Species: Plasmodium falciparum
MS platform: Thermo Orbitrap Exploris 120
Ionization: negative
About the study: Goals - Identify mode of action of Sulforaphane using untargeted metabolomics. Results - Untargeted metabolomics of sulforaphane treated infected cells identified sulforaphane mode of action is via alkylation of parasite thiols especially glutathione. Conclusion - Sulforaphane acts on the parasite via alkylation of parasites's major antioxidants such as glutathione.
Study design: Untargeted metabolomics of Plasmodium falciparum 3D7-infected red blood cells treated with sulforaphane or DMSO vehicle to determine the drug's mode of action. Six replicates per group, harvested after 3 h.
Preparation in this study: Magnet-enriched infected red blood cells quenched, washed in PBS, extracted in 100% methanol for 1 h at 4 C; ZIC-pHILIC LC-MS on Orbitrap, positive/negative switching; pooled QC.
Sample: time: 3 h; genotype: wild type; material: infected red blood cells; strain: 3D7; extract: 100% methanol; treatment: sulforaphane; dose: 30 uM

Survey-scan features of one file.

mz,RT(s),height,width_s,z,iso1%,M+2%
313.081,686,2.5e5,13,-,-,-
228.965,686,2.2e5,11,-,-,-
307.061,686,1.7e5,15,-,-,-
365.002,686,1.4e5,9,-,-,-
789.141,686,1.4e5,12,-,-,-
332.153,686,1.3e5,16,-,-,-
112.999,686,1.3e5,12,-,-,-
189.077,686,9.7e4,31,-,-,-
379.082,686,8.2e4,8,-,-,-
225.125,686,7.9e4,7,-,-,-
207.051,686,7.8e4,20,-,-,-
196.811,687,7.9e5,5,-,-,-
132.900,687,6.9e5,4,-,-,-
167.837,687,6.6e5,13,-,-,-
194.906,687,6.0e5,3,-,-,-
158.847,687,5.8e5,5,-,-,-
179.842,687,4.8e5,5,-,-,-
166.833,687,4.7e5,8,-,-,-
177.845,687,4.5e5,7,-,-,-
137.892,687,4.1e5,4,-,-,-
203.799,687,3.8e5,6,-,-,-
215.027,687,2.7e5,16,-,-,-
142.051,687,2.5e5,33,-,-,-
99.926,687,2.4e5,12,-,-,-
415.112,687,2.2e5,7,-,-,-
373.225,687,1.4e5,21,-,-,-
424.212,687,1.4e5,27,-,-,-
215.042,687,1.3e5,25,-,-,-
185.118,687,1.2e5,52,-,-,-
199.134,687,9.7e4,44,-,-,-
850.515,687,8.4e4,5,-,-,-
427.126,687,8.0e4,7,-,-,-
239.077,688,3.0e5,22,-,-,-
88.004,688,2.6e5,23,-,-,-
611.403,688,2.5e5,26,1,43,-
170.082,688,2.1e5,35,-,-,-
181.038,688,2.0e5,9,-,-,-
271.228,688,1.7e5,74,-,-,-
102.020,688,1.4e5,26,-,-,-
622.106,688,1.2e5,8,-,-,-
